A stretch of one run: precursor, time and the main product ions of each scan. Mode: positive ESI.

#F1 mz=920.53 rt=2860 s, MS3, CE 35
mz=326.187; rel=12
mz=425.434; rel=8
mz=450.514; rel=9
mz=542.462; rel=12
mz=548.295; rel=8
mz=570.424; rel=23
mz=658.446; rel=16
mz=676.413; rel=100
mz=689.345; rel=19
mz=717.417; rel=49
mz=746.533; rel=11
mz=774.408; rel=14
mz=792.510; rel=14
mz=902.484; rel=35

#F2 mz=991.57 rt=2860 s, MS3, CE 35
mz=333.481; rel=19
mz=415.344; rel=9
mz=450.341; rel=33
mz=561.538; rel=10
mz=641.485; rel=39
mz=658.650; rel=40
mz=673.570; rel=11
mz=676.493; rel=77
mz=788.490; rel=12
mz=805.582; rel=20
mz=823.481; rel=12
mz=845.851; rel=37
mz=863.252; rel=38
mz=973.541; rel=100

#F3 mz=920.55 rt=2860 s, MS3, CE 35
mz=326.305; rel=14
mz=450.348; rel=9
mz=473.230; rel=11
mz=542.353; rel=11
mz=570.321; rel=25
mz=658.468; rel=15
mz=676.433; rel=100
mz=689.412; rel=5
mz=699.516; rel=6
mz=717.430; rel=38
mz=756.589; rel=6
mz=774.435; rel=18
mz=792.410; rel=12
mz=902.502; rel=25

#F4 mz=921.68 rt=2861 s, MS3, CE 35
mz=451.156; rel=10
mz=549.385; rel=12
mz=570.574; rel=11
mz=571.554; rel=9
mz=658.214; rel=10
mz=676.566; rel=55
mz=677.463; rel=100
mz=717.424; rel=9
mz=718.394; rel=44
mz=775.377; rel=25
mz=792.858; rel=17
mz=793.651; rel=20
mz=824.617; rel=11
mz=903.689; rel=39

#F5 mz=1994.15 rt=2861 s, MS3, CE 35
mz=1890.095; rel=19
mz=1913.181; rel=19
mz=1952.930; rel=15
mz=1955.026; rel=18
mz=1969.264; rel=33
mz=1970.870; rel=79
mz=1974.434; rel=100
mz=1976.130; rel=19
mz=1979.832; rel=18
mz=1981.125; rel=69
mz=1982.928; rel=41
mz=1985.411; rel=16
mz=1986.039; rel=48
mz=1989.227; rel=34

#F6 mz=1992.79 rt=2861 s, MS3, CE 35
mz=1888.758; rel=14
mz=1890.980; rel=17
mz=1905.811; rel=13
mz=1910.170; rel=34
mz=1954.071; rel=51
mz=1964.459; rel=23
mz=1971.874; rel=100
mz=1977.241; rel=35
mz=1979.414; rel=26
mz=1984.215; rel=14
mz=1986.243; rel=34
mz=1987.325; rel=34
mz=1988.391; rel=13
mz=1989.939; rel=16

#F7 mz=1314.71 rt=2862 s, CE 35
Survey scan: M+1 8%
mz=762.677; rel=12
mz=968.509; rel=15
mz=1100.177; rel=21
mz=1106.269; rel=100
mz=1107.094; rel=24
mz=1142.956; rel=40
mz=1192.529; rel=13
mz=1193.521; rel=15
mz=1198.206; rel=12
mz=1224.042; rel=14
mz=1257.000; rel=43
mz=1258.202; rel=12
mz=1287.359; rel=32
mz=1288.693; rel=13

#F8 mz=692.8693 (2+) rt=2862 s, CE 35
mz=267.171; rel=5
mz=295.149; rel=12
mz=349.176; rel=4
mz=394.215; rel=17
mz=437.137; rel=10
mz=461.059; rel=5
mz=465.259; rel=27
mz=920.533; rel=100
mz=977.228; rel=4
mz=991.593; rel=30
mz=1034.799; rel=3
mz=1090.597; rel=17

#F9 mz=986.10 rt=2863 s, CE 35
mz=623.460; rel=23
mz=677.354; rel=41
mz=700.396; rel=22
mz=733.246; rel=29
mz=748.796; rel=27
mz=830.986; rel=22
mz=865.149; rel=33
mz=899.422; rel=27
mz=918.256; rel=23
mz=919.322; rel=24
mz=939.921; rel=58
mz=965.866; rel=57
mz=969.632; rel=100
mz=971.711; rel=26

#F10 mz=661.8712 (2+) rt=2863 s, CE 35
mz=244.897; rel=22
mz=475.788; rel=6
mz=496.341; rel=40
mz=532.278; rel=11
mz=634.671; rel=9
mz=643.858; rel=9
mz=644.577; rel=18
mz=652.898; rel=7
mz=724.873; rel=18
mz=770.871; rel=10
mz=827.468; rel=100
mz=842.852; rel=12
mz=950.647; rel=11
mz=1078.786; rel=94

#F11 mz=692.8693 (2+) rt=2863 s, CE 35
mz=295.092; rel=15
mz=394.078; rel=18
mz=437.204; rel=8
mz=460.779; rel=4
mz=465.239; rel=26
mz=496.539; rel=4
mz=676.582; rel=4
mz=920.547; rel=100
mz=921.652; rel=19
mz=991.567; rel=29
mz=992.545; rel=7
mz=1090.600; rel=26
mz=1091.708; rel=6
mz=1181.642; rel=4

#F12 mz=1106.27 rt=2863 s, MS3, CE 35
mz=455.392; rel=11
mz=493.398; rel=11
mz=559.593; rel=25
mz=583.343; rel=39
mz=584.469; rel=24
mz=681.047; rel=13
mz=757.535; rel=12
mz=814.152; rel=14
mz=934.465; rel=28
mz=1008.644; rel=22
mz=1021.259; rel=63
mz=1032.579; rel=100
mz=1033.660; rel=20
mz=1068.902; rel=24

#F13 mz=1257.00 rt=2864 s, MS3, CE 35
mz=511.720; rel=6
mz=546.483; rel=8
mz=871.379; rel=8
mz=1106.361; rel=100
mz=1107.701; rel=12

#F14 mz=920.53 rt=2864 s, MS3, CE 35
mz=515.348; rel=56
mz=609.553; rel=100

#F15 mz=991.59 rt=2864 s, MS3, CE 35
mz=788.416; rel=100

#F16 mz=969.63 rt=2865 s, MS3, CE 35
mz=603.536; rel=100
mz=730.695; rel=38

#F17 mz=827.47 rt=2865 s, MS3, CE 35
mz=374.421; rel=5
mz=427.566; rel=32
mz=453.282; rel=31
mz=566.471; rel=12
mz=583.409; rel=100
mz=642.160; rel=4
mz=810.491; rel=36

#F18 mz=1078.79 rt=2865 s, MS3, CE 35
mz=406.679; rel=9
mz=549.907; rel=11
mz=623.402; rel=14
mz=654.827; rel=11
mz=672.666; rel=12
mz=682.207; rel=17
mz=862.032; rel=17
mz=880.770; rel=26
mz=923.685; rel=16
mz=1033.982; rel=14
mz=1034.962; rel=15
mz=1050.860; rel=12
mz=1060.721; rel=100
mz=1061.965; rel=29

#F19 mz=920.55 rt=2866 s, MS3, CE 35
mz=450.613; rel=16
mz=471.400; rel=15
mz=561.101; rel=8
mz=640.510; rel=12
mz=657.309; rel=8
mz=676.507; rel=100
mz=689.638; rel=11
mz=717.027; rel=17
mz=717.652; rel=29
mz=746.532; rel=11
mz=774.512; rel=29
mz=792.607; rel=11
mz=823.494; rel=10
mz=902.466; rel=10

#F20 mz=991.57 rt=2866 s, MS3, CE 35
mz=426.019; rel=100

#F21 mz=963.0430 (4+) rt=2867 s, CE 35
mz=1881.227; rel=45
mz=1893.203; rel=31
mz=1896.383; rel=28
mz=1920.599; rel=61
mz=1924.835; rel=100
mz=1930.304; rel=19
mz=1954.870; rel=35
mz=1956.027; rel=48
mz=1961.528; rel=39
mz=1976.322; rel=33
mz=1981.944; rel=47
mz=1985.189; rel=18
mz=1986.096; rel=34
mz=1998.643; rel=20

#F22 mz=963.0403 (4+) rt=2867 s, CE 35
mz=1907.084; rel=13
mz=1921.228; rel=14
mz=1925.415; rel=17
mz=1930.024; rel=18
mz=1949.790; rel=13
mz=1974.621; rel=51
mz=1977.230; rel=21
mz=1978.467; rel=24
mz=1981.989; rel=90
mz=1986.910; rel=100
mz=1989.551; rel=14
mz=1990.218; rel=20
mz=1996.038; rel=25
mz=1998.933; rel=25

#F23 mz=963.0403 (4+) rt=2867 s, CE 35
mz=900.332; rel=28
mz=905.688; rel=15
mz=919.480; rel=34
mz=934.045; rel=74
mz=1036.979; rel=48
mz=1136.956; rel=17
mz=1137.578; rel=52
mz=1195.429; rel=18
mz=1207.452; rel=100
mz=1923.638; rel=17
mz=1946.712; rel=17
mz=1970.148; rel=14
mz=1979.609; rel=14
mz=1989.105; rel=32

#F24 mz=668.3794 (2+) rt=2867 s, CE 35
mz=245.120; rel=21
mz=489.256; rel=28
mz=546.479; rel=3
mz=560.317; rel=31
mz=594.965; rel=9
mz=776.529; rel=46
mz=847.591; rel=82
mz=944.737; rel=3
mz=953.426; rel=5
mz=1091.696; rel=100

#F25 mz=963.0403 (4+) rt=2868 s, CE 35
mz=933.807; rel=32
mz=1137.120; rel=19
mz=1207.021; rel=28
mz=1911.712; rel=51
mz=1933.245; rel=14
mz=1937.540; rel=19
mz=1939.798; rel=67
mz=1948.251; rel=100
mz=1952.364; rel=22
mz=1954.165; rel=20
mz=1983.078; rel=18
mz=1995.318; rel=21
mz=1998.381; rel=56
mz=1999.555; rel=59

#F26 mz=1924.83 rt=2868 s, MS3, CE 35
mz=1808.054; rel=27
mz=1827.537; rel=16
mz=1843.266; rel=41
mz=1845.312; rel=36
mz=1850.813; rel=16
mz=1870.593; rel=22
mz=1873.591; rel=15
mz=1886.552; rel=48
mz=1894.659; rel=100
mz=1908.381; rel=17
mz=1910.093; rel=61
mz=1911.913; rel=36
mz=1920.820; rel=33
mz=1922.889; rel=26

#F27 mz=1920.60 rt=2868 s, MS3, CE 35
mz=1813.315; rel=8
mz=1831.932; rel=8
mz=1841.578; rel=9
mz=1864.287; rel=10
mz=1885.188; rel=16
mz=1886.337; rel=24
mz=1887.060; rel=37
mz=1895.380; rel=68
mz=1899.570; rel=26
mz=1904.799; rel=100
mz=1905.594; rel=10
mz=1909.045; rel=6
mz=1911.954; rel=11
mz=1915.532; rel=21

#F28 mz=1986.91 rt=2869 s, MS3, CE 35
mz=1834.113; rel=27
mz=1874.807; rel=21
mz=1889.305; rel=60
mz=1908.265; rel=29
mz=1933.759; rel=59
mz=1944.365; rel=63
mz=1948.138; rel=37
mz=1952.126; rel=47
mz=1955.096; rel=100
mz=1957.642; rel=65
mz=1970.713; rel=26
mz=1976.048; rel=39
mz=1980.503; rel=52
mz=1983.054; rel=24

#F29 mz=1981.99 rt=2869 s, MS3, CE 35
mz=1912.331; rel=8
mz=1929.069; rel=7
mz=1942.900; rel=14
mz=1947.497; rel=7
mz=1949.781; rel=30
mz=1951.581; rel=8
mz=1954.923; rel=100
mz=1958.105; rel=7
mz=1961.211; rel=7
mz=1962.133; rel=8
mz=1962.751; rel=9
mz=1970.099; rel=9
mz=1978.431; rel=22
mz=1980.108; rel=36

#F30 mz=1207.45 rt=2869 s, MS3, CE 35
mz=872.763; rel=24
mz=921.701; rel=25
mz=985.561; rel=16
mz=1020.717; rel=14
mz=1055.757; rel=16
mz=1067.033; rel=15
mz=1110.514; rel=13
mz=1121.492; rel=26
mz=1131.333; rel=27
mz=1142.136; rel=14
mz=1158.052; rel=33
mz=1169.739; rel=43
mz=1186.636; rel=25
mz=1195.363; rel=100

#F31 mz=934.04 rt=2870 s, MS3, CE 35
mz=324.591; rel=10
mz=795.464; rel=12
mz=840.647; rel=23
mz=862.531; rel=42
mz=877.260; rel=24
mz=891.532; rel=7
mz=892.912; rel=19
mz=893.862; rel=8
mz=900.161; rel=35
mz=900.987; rel=17
mz=905.853; rel=45
mz=908.222; rel=11
mz=919.465; rel=100
mz=920.421; rel=7

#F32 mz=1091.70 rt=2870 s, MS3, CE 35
mz=734.781; rel=6
mz=847.683; rel=15
mz=1063.154; rel=15
mz=1063.767; rel=100

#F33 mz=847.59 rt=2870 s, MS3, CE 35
mz=677.531; rel=3
mz=686.382; rel=3
mz=748.526; rel=6
mz=760.675; rel=6
mz=775.510; rel=4
mz=776.582; rel=18
mz=802.391; rel=4
mz=803.596; rel=5
mz=819.621; rel=100
mz=830.569; rel=6

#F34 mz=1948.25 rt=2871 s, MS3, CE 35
mz=1651.212; rel=14
mz=1816.094; rel=15
mz=1821.942; rel=53
mz=1854.237; rel=37
mz=1870.036; rel=16
mz=1874.549; rel=18
mz=1879.919; rel=49
mz=1910.653; rel=100
mz=1912.470; rel=14
mz=1914.451; rel=22
mz=1928.116; rel=49
mz=1931.032; rel=14
mz=1938.522; rel=55
mz=1942.043; rel=18

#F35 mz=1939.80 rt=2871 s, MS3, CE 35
mz=1799.782; rel=5
mz=1809.274; rel=13
mz=1841.977; rel=9
mz=1845.003; rel=11
mz=1860.051; rel=9
mz=1870.346; rel=7
mz=1876.980; rel=41
mz=1877.611; rel=7
mz=1882.656; rel=9
mz=1897.461; rel=6
mz=1919.916; rel=100
mz=1925.161; rel=31
mz=1927.816; rel=15
mz=1929.760; rel=9

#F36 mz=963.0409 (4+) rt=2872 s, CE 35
mz=900.388; rel=34
mz=919.510; rel=52
mz=933.918; rel=56
mz=1036.948; rel=35
mz=1137.355; rel=69
mz=1207.350; rel=100
mz=1911.704; rel=26
mz=1967.029; rel=56
mz=1970.094; rel=25
mz=1972.031; rel=54
mz=1983.229; rel=28
mz=1984.046; rel=44
mz=1995.073; rel=26
mz=1997.122; rel=38

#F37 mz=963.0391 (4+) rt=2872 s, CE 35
mz=1914.670; rel=18
mz=1924.236; rel=11
mz=1925.879; rel=21
mz=1944.201; rel=12
mz=1949.574; rel=13
mz=1951.167; rel=17
mz=1953.849; rel=44
mz=1968.958; rel=27
mz=1969.945; rel=12
mz=1981.715; rel=40
mz=1985.616; rel=23
mz=1986.679; rel=10
mz=1992.749; rel=22
mz=1996.288; rel=100

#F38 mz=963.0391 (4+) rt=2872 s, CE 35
mz=900.413; rel=37
mz=905.775; rel=17
mz=919.501; rel=35
mz=934.063; rel=77
mz=1037.033; rel=37
mz=1094.734; rel=12
mz=1137.399; rel=70
mz=1151.757; rel=12
mz=1207.364; rel=100
mz=1378.479; rel=16
mz=1981.293; rel=12
mz=1983.110; rel=19
mz=1994.011; rel=19
mz=1998.250; rel=20

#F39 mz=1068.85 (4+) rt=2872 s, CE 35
mz=1912.250; rel=10
mz=1917.701; rel=12
mz=1934.972; rel=19
mz=1941.853; rel=100
mz=1957.215; rel=8
mz=1961.416; rel=28
mz=1974.330; rel=11
mz=1975.627; rel=48
mz=1982.067; rel=31
mz=1983.230; rel=17
mz=1985.406; rel=15
mz=1987.398; rel=20
mz=1993.217; rel=9
mz=1996.426; rel=50

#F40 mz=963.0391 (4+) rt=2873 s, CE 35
mz=900.618; rel=29
mz=905.850; rel=18
mz=919.564; rel=35
mz=934.134; rel=88
mz=1037.002; rel=45
mz=1137.518; rel=66
mz=1151.757; rel=12
mz=1195.513; rel=16
mz=1207.558; rel=100
mz=1378.814; rel=15
mz=1910.351; rel=31
mz=1971.280; rel=17
mz=1971.962; rel=24
mz=1993.369; rel=11

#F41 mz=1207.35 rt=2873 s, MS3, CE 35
mz=903.506; rel=24
mz=921.708; rel=21
mz=956.514; rel=18
mz=1050.772; rel=18
mz=1055.688; rel=25
mz=1066.595; rel=33
mz=1112.062; rel=18
mz=1130.721; rel=25
mz=1137.289; rel=100
mz=1143.407; rel=21
mz=1169.799; rel=34
mz=1170.464; rel=16
mz=1186.476; rel=27
mz=1195.219; rel=39

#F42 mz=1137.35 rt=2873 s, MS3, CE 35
mz=467.501; rel=35
mz=683.758; rel=31
mz=784.203; rel=90
mz=796.058; rel=36
mz=912.449; rel=29
mz=929.178; rel=28
mz=1021.767; rel=47
mz=1044.017; rel=62
mz=1045.461; rel=100
mz=1099.904; rel=50

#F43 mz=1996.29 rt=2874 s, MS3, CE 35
mz=1899.055; rel=19
mz=1904.814; rel=39
mz=1913.135; rel=30
mz=1930.265; rel=38
mz=1931.754; rel=100
mz=1949.451; rel=20
mz=1958.581; rel=29
mz=1961.345; rel=21
mz=1963.152; rel=48
mz=1968.829; rel=25
mz=1982.990; rel=53
mz=1983.869; rel=27
mz=1989.231; rel=21
mz=1989.958; rel=42

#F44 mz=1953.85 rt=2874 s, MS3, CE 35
mz=1800.364; rel=10
mz=1864.427; rel=8
mz=1874.381; rel=9
mz=1888.323; rel=12
mz=1916.744; rel=20
mz=1920.273; rel=8
mz=1929.610; rel=33
mz=1936.988; rel=11
mz=1938.222; rel=19
mz=1942.324; rel=8
mz=1943.863; rel=8
mz=1945.131; rel=11
mz=1946.115; rel=20
mz=1947.673; rel=100

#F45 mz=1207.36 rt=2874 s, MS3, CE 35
mz=872.733; rel=39
mz=921.681; rel=40
mz=928.715; rel=26
mz=962.405; rel=44
mz=976.282; rel=38
mz=985.726; rel=88
mz=1034.338; rel=30
mz=1036.522; rel=25
mz=1131.165; rel=63
mz=1143.946; rel=54
mz=1165.391; rel=37
mz=1169.600; rel=100
mz=1186.790; rel=78
mz=1195.388; rel=75

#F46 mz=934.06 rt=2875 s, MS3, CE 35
mz=781.677; rel=30
mz=821.585; rel=25
mz=829.977; rel=22
mz=853.173; rel=16
mz=862.592; rel=22
mz=864.806; rel=21
mz=865.812; rel=15
mz=877.587; rel=48
mz=881.709; rel=15
mz=900.743; rel=49
mz=905.770; rel=100
mz=913.249; rel=20
mz=917.140; rel=25
mz=919.264; rel=68

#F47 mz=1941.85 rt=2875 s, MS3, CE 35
mz=1708.599; rel=15
mz=1800.922; rel=31
mz=1877.128; rel=19
mz=1877.840; rel=44
mz=1895.208; rel=26
mz=1899.220; rel=11
mz=1900.691; rel=11
mz=1912.929; rel=62
mz=1918.311; rel=19
mz=1921.613; rel=28
mz=1923.045; rel=100
mz=1931.464; rel=25
mz=1934.025; rel=11
mz=1938.530; rel=14

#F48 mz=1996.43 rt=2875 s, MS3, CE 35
mz=1904.857; rel=35
mz=1934.842; rel=19
mz=1943.085; rel=16
mz=1951.188; rel=49
mz=1960.934; rel=17
mz=1964.651; rel=100
mz=1966.897; rel=39
mz=1968.123; rel=24
mz=1975.334; rel=73
mz=1976.706; rel=26
mz=1978.116; rel=15
mz=1981.242; rel=41
mz=1983.839; rel=26
mz=1992.971; rel=42

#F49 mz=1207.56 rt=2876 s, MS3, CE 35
mz=873.753; rel=35
mz=914.616; rel=38
mz=921.644; rel=77
mz=1029.849; rel=52
mz=1034.816; rel=69
mz=1056.444; rel=45
mz=1101.948; rel=46
mz=1127.869; rel=41
mz=1130.690; rel=51
mz=1154.496; rel=37
mz=1170.454; rel=37
mz=1187.569; rel=100
mz=1192.069; rel=55
mz=1195.475; rel=74

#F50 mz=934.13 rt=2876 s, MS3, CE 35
mz=407.453; rel=30
mz=495.243; rel=16
mz=503.984; rel=32
mz=616.172; rel=33
mz=672.336; rel=47
mz=673.023; rel=30
mz=734.350; rel=16
mz=779.957; rel=21
mz=862.876; rel=54
mz=864.685; rel=40
mz=877.890; rel=57
mz=900.805; rel=83
mz=905.926; rel=66
mz=919.561; rel=100

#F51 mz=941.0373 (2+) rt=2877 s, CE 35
mz=730.475; rel=18
mz=731.392; rel=16
mz=826.264; rel=60
mz=882.806; rel=100
mz=898.647; rel=11
mz=1094.716; rel=14
mz=1139.669; rel=12
mz=1151.771; rel=37
mz=1152.868; rel=13
mz=1264.855; rel=10
mz=1440.835; rel=22
mz=1441.920; rel=20
mz=1460.938; rel=15
mz=1461.953; rel=12

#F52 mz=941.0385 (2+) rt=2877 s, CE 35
mz=730.428; rel=22
mz=731.111; rel=11
mz=826.077; rel=59
mz=868.594; rel=10
mz=873.856; rel=17
mz=882.590; rel=100
mz=898.742; rel=15
mz=983.559; rel=12
mz=1094.744; rel=21
mz=1139.822; rel=15
mz=1151.797; rel=56
mz=1264.814; rel=17
mz=1440.934; rel=40
mz=1460.935; rel=30

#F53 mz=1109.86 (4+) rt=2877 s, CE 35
mz=1874.520; rel=28
mz=1885.664; rel=65
mz=1909.702; rel=33
mz=1922.689; rel=26
mz=1946.880; rel=27
mz=1959.209; rel=25
mz=1961.730; rel=57
mz=1969.702; rel=58
mz=1980.573; rel=100
mz=1984.291; rel=58
mz=1987.268; rel=44
mz=1991.226; rel=76
mz=1993.948; rel=84
mz=1995.155; rel=40

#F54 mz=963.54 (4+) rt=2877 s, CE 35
mz=1915.397; rel=21
mz=1950.996; rel=17
mz=1968.058; rel=20
mz=1973.684; rel=100
mz=1974.304; rel=24
mz=1975.104; rel=31
mz=1978.707; rel=27
mz=1984.949; rel=28
mz=1988.788; rel=23
mz=1989.877; rel=26
mz=1992.590; rel=41
mz=1993.490; rel=18
mz=1995.739; rel=31
mz=1998.289; rel=60

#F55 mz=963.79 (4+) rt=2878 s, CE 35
mz=1207.547; rel=25
mz=1870.291; rel=26
mz=1931.287; rel=50
mz=1939.895; rel=25
mz=1949.980; rel=33
mz=1950.817; rel=23
mz=1959.834; rel=78
mz=1963.125; rel=100
mz=1965.835; rel=39
mz=1981.530; rel=57
mz=1991.630; rel=82
mz=1992.548; rel=45
mz=1994.529; rel=28
mz=1999.445; rel=29

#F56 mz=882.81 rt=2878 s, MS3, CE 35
mz=421.243; rel=20
mz=615.543; rel=17
mz=728.160; rel=26
mz=731.944; rel=39
mz=732.579; rel=16
mz=737.103; rel=28
mz=744.429; rel=30
mz=784.587; rel=55
mz=817.187; rel=15
mz=818.367; rel=70
mz=826.110; rel=21
mz=843.736; rel=17
mz=864.755; rel=28
mz=868.860; rel=100

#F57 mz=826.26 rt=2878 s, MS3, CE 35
mz=368.503; rel=30
mz=631.338; rel=27
mz=676.241; rel=29
mz=697.689; rel=36
mz=711.718; rel=39
mz=728.081; rel=88
mz=748.955; rel=23
mz=761.703; rel=100
mz=769.750; rel=45
mz=803.411; rel=25
mz=804.192; rel=28
mz=811.826; rel=52
mz=812.621; rel=65
mz=817.219; rel=34

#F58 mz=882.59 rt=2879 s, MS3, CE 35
mz=615.104; rel=11
mz=657.255; rel=16
mz=672.420; rel=11
mz=719.509; rel=21
mz=731.921; rel=12
mz=732.689; rel=11
mz=747.057; rel=16
mz=754.086; rel=10
mz=776.346; rel=15
mz=820.214; rel=15
mz=825.863; rel=32
mz=827.151; rel=10
mz=860.467; rel=13
mz=868.559; rel=100

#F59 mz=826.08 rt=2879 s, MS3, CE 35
mz=320.532; rel=16
mz=421.105; rel=26
mz=614.474; rel=14
mz=675.575; rel=24
mz=676.226; rel=13
mz=690.020; rel=13
mz=719.419; rel=27
mz=727.946; rel=29
mz=749.208; rel=13
mz=769.765; rel=19
mz=804.089; rel=51
mz=808.563; rel=25
mz=812.132; rel=100
mz=817.159; rel=20

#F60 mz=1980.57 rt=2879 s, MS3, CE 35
mz=1777.659; rel=11
mz=1857.702; rel=15
mz=1880.341; rel=22
mz=1899.307; rel=24
mz=1927.585; rel=21
mz=1932.491; rel=20
mz=1944.687; rel=47
mz=1946.748; rel=16
mz=1956.976; rel=14
mz=1958.599; rel=45
mz=1959.515; rel=100
mz=1962.886; rel=15
mz=1970.054; rel=13
mz=1971.994; rel=36

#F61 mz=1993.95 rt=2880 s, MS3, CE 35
mz=1906.091; rel=17
mz=1916.297; rel=39
mz=1919.956; rel=13
mz=1920.615; rel=15
mz=1922.396; rel=13
mz=1943.029; rel=16
mz=1962.087; rel=58
mz=1970.147; rel=17
mz=1973.488; rel=13
mz=1975.409; rel=15
mz=1977.511; rel=17
mz=1978.285; rel=21
mz=1984.062; rel=19
mz=1988.505; rel=100

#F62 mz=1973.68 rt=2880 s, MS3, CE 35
mz=1860.620; rel=19
mz=1887.520; rel=21
mz=1902.169; rel=100
mz=1913.630; rel=42
mz=1914.656; rel=35
mz=1923.131; rel=18
mz=1930.745; rel=38
mz=1936.782; rel=46
mz=1949.337; rel=37
mz=1952.524; rel=40
mz=1955.394; rel=42
mz=1959.720; rel=27
mz=1961.590; rel=77
mz=1971.624; rel=25

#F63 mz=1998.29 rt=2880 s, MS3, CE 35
mz=1908.697; rel=21
mz=1943.227; rel=42
mz=1944.609; rel=27
mz=1951.588; rel=26
mz=1952.757; rel=30
mz=1962.238; rel=36
mz=1964.248; rel=23
mz=1969.660; rel=76
mz=1976.819; rel=99
mz=1982.461; rel=68
mz=1984.070; rel=63
mz=1986.648; rel=41
mz=1993.476; rel=100
mz=1994.180; rel=45

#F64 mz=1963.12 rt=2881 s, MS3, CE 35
mz=1911.710; rel=24
mz=1918.064; rel=22
mz=1923.817; rel=13
mz=1925.427; rel=20
mz=1928.891; rel=20
mz=1934.101; rel=13
mz=1939.317; rel=15
mz=1942.795; rel=19
mz=1944.010; rel=100
mz=1951.666; rel=16
mz=1953.729; rel=30
mz=1954.883; rel=19
mz=1956.933; rel=18
mz=1958.601; rel=96

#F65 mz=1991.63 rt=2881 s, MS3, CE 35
mz=1909.172; rel=22
mz=1911.206; rel=22
mz=1918.899; rel=31
mz=1923.309; rel=68
mz=1933.847; rel=40
mz=1941.969; rel=55
mz=1947.986; rel=35
mz=1950.366; rel=20
mz=1952.525; rel=100
mz=1959.607; rel=70
mz=1960.331; rel=19
mz=1968.658; rel=24
mz=1971.525; rel=21
mz=1972.809; rel=19

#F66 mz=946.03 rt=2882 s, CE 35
mz=549.681; rel=29
mz=684.528; rel=48
mz=743.800; rel=20
mz=761.141; rel=30
mz=779.006; rel=26
mz=855.100; rel=45
mz=860.097; rel=28
mz=883.615; rel=45
mz=921.431; rel=100
mz=923.542; rel=23
mz=927.414; rel=30
mz=928.665; rel=22
mz=929.525; rel=39
mz=930.988; rel=43

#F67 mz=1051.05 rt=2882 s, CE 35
mz=425.210; rel=18
mz=511.747; rel=41
mz=727.508; rel=21
mz=798.521; rel=21
mz=834.160; rel=100
mz=853.821; rel=16
mz=996.590; rel=20
mz=1003.966; rel=30
mz=1014.449; rel=43
mz=1015.673; rel=32
mz=1022.571; rel=44
mz=1025.413; rel=75
mz=1032.807; rel=36
mz=1033.856; rel=22

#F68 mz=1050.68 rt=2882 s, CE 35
mz=580.394; rel=17
mz=636.141; rel=52
mz=655.322; rel=23
mz=720.698; rel=57
mz=721.792; rel=49
mz=822.435; rel=13
mz=913.459; rel=21
mz=933.326; rel=84
mz=976.006; rel=41
mz=1005.735; rel=79
mz=1020.549; rel=100
mz=1022.627; rel=48
mz=1027.660; rel=56
mz=1032.660; rel=54

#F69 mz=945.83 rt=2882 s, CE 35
mz=742.503; rel=11
mz=743.648; rel=13
mz=848.388; rel=15
mz=886.863; rel=24
mz=889.810; rel=13
mz=908.900; rel=10
mz=918.176; rel=12
mz=919.133; rel=15
mz=919.955; rel=12
mz=921.508; rel=100
mz=927.684; rel=40
mz=928.378; rel=27
mz=930.450; rel=12
mz=931.061; rel=20

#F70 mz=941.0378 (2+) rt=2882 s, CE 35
mz=730.466; rel=15
mz=731.302; rel=19
mz=826.251; rel=64
mz=882.745; rel=100
mz=898.703; rel=12
mz=1094.754; rel=12
mz=1139.689; rel=10
mz=1151.754; rel=34
mz=1152.783; rel=20
mz=1264.899; rel=9
mz=1440.809; rel=24
mz=1441.902; rel=15
mz=1460.992; rel=16
mz=1462.034; rel=11

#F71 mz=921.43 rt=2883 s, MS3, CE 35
mz=528.024; rel=63
mz=830.507; rel=100
mz=896.115; rel=89

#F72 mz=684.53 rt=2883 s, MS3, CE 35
mz=238.882; rel=64
mz=355.765; rel=100

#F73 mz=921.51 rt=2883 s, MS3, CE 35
mz=450.355; rel=13
mz=688.650; rel=100
mz=731.585; rel=18
mz=809.557; rel=14
mz=888.701; rel=20
mz=893.903; rel=80
mz=896.387; rel=14

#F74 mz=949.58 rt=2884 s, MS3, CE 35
mz=342.470; rel=8
mz=520.213; rel=14
mz=856.220; rel=27
mz=917.744; rel=100

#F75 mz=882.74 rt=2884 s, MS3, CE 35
mz=719.083; rel=29
mz=719.762; rel=31
mz=728.047; rel=63
mz=732.560; rel=29
mz=744.548; rel=33
mz=755.789; rel=29
mz=756.621; rel=48
mz=776.272; rel=40
mz=785.244; rel=34
mz=818.350; rel=51
mz=825.897; rel=45
mz=860.350; rel=36
mz=865.462; rel=51
mz=868.640; rel=100

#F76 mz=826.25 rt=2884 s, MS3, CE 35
mz=616.332; rel=19
mz=617.552; rel=21
mz=631.351; rel=26
mz=643.030; rel=18
mz=675.627; rel=20
mz=679.779; rel=19
mz=712.642; rel=23
mz=719.590; rel=31
mz=727.896; rel=45
mz=761.427; rel=38
mz=770.087; rel=27
mz=812.090; rel=100
mz=812.697; rel=36
mz=817.012; rel=24

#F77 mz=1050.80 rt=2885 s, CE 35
mz=327.095; rel=22
mz=428.042; rel=100
mz=664.885; rel=27
mz=683.506; rel=52
mz=735.922; rel=31
mz=783.705; rel=59
mz=825.522; rel=29
mz=861.079; rel=32
mz=862.602; rel=26
mz=913.469; rel=18
mz=945.174; rel=55
mz=1016.815; rel=14
mz=1022.641; rel=13
mz=1032.980; rel=26

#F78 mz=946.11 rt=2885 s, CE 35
mz=436.437; rel=17
mz=441.678; rel=19
mz=745.827; rel=17
mz=818.038; rel=15
mz=851.561; rel=22
mz=852.950; rel=16
mz=853.913; rel=14
mz=863.914; rel=37
mz=884.504; rel=12
mz=887.559; rel=15
mz=917.593; rel=30
mz=918.637; rel=100
mz=921.934; rel=22
mz=929.720; rel=17

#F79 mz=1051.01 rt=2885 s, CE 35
mz=413.031; rel=39
mz=653.406; rel=41
mz=674.373; rel=57
mz=806.694; rel=61
mz=869.393; rel=57
mz=909.739; rel=95
mz=938.178; rel=100
mz=950.769; rel=52
mz=965.554; rel=48
mz=984.727; rel=91
mz=1004.681; rel=68
mz=1032.808; rel=46
mz=1033.663; rel=90
mz=1034.543; rel=36

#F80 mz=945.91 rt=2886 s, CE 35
mz=840.492; rel=12
mz=886.927; rel=14
mz=898.603; rel=18
mz=899.638; rel=10
mz=909.119; rel=21
mz=919.149; rel=12
mz=919.810; rel=17
mz=921.361; rel=100
mz=924.787; rel=20
mz=925.823; rel=10
mz=927.658; rel=39
mz=928.442; rel=17
mz=930.731; rel=21
mz=931.676; rel=17

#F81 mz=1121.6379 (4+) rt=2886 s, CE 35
mz=1844.572; rel=14
mz=1944.785; rel=14
mz=1950.156; rel=16
mz=1958.595; rel=39
mz=1961.272; rel=27
mz=1965.164; rel=12
mz=1974.216; rel=38
mz=1976.514; rel=27
mz=1980.307; rel=72
mz=1987.135; rel=19
mz=1989.877; rel=21
mz=1990.844; rel=55
mz=1992.327; rel=100
mz=1994.327; rel=14

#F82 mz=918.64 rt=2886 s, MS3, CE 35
mz=271.455; rel=100
mz=699.584; rel=66

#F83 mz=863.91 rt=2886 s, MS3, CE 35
mz=328.877; rel=100

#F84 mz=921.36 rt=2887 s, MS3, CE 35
mz=534.235; rel=13
mz=681.157; rel=28
mz=696.677; rel=22
mz=713.338; rel=16
mz=768.594; rel=100
mz=893.617; rel=93

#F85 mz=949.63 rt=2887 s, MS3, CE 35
mz=855.919; rel=100

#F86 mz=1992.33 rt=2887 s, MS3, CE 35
mz=1857.186; rel=51
mz=1939.287; rel=22
mz=1940.689; rel=23
mz=1942.941; rel=85
mz=1947.268; rel=28
mz=1950.727; rel=21
mz=1957.167; rel=21
mz=1969.070; rel=100
mz=1970.901; rel=23
mz=1972.669; rel=25
mz=1977.971; rel=28
mz=1981.587; rel=20
mz=1987.200; rel=54
mz=1989.535; rel=36

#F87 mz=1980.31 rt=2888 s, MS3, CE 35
mz=1862.398; rel=9
mz=1925.679; rel=9
mz=1930.260; rel=19
mz=1944.886; rel=100
mz=1945.694; rel=15
mz=1947.834; rel=11
mz=1951.377; rel=9
mz=1962.505; rel=26
mz=1964.155; rel=9
mz=1967.940; rel=68
mz=1969.227; rel=49
mz=1971.416; rel=78
mz=1972.560; rel=33
mz=1976.628; rel=70

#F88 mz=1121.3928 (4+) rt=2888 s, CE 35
mz=1927.707; rel=16
mz=1936.762; rel=16
mz=1953.109; rel=10
mz=1955.601; rel=22
mz=1961.364; rel=53
mz=1962.346; rel=12
mz=1965.672; rel=41
mz=1973.760; rel=7
mz=1977.624; rel=8
mz=1987.003; rel=35
mz=1990.267; rel=8
mz=1992.610; rel=100
mz=1995.006; rel=22
mz=1998.166; rel=11

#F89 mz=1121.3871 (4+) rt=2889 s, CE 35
mz=1008.480; rel=57
mz=1064.057; rel=45
mz=1073.911; rel=20
mz=1092.423; rel=46
mz=1105.969; rel=14
mz=1151.788; rel=25
mz=1196.074; rel=52
mz=1248.083; rel=100
mz=1267.007; rel=13
mz=1348.457; rel=86
mz=1418.693; rel=25
mz=1512.136; rel=22
mz=1610.112; rel=19
mz=1975.503; rel=15

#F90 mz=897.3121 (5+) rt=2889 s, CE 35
mz=873.898; rel=10
mz=881.552; rel=14
mz=1864.923; rel=12
mz=1947.027; rel=10
mz=1955.907; rel=11
mz=1971.169; rel=21
mz=1974.363; rel=18
mz=1975.959; rel=37
mz=1978.338; rel=11
mz=1983.617; rel=41
mz=1985.102; rel=100
mz=1987.730; rel=17
mz=1996.824; rel=13
mz=1999.530; rel=12

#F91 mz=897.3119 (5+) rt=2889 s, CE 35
mz=868.489; rel=35
mz=874.148; rel=100
mz=965.433; rel=11
mz=1008.887; rel=14
mz=1011.471; rel=20
mz=1064.217; rel=40
mz=1073.977; rel=11
mz=1092.579; rel=11
mz=1111.670; rel=19
mz=1130.642; rel=19
mz=1963.351; rel=21
mz=1969.717; rel=18
mz=1985.072; rel=11
mz=1986.146; rel=31

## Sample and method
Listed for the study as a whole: food metagenome, blank sample
Mass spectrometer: LTQ-FT (Thermo Fisher Scientific)
Run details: food: Cheese (Parmesan); organism: food metagenome
Study: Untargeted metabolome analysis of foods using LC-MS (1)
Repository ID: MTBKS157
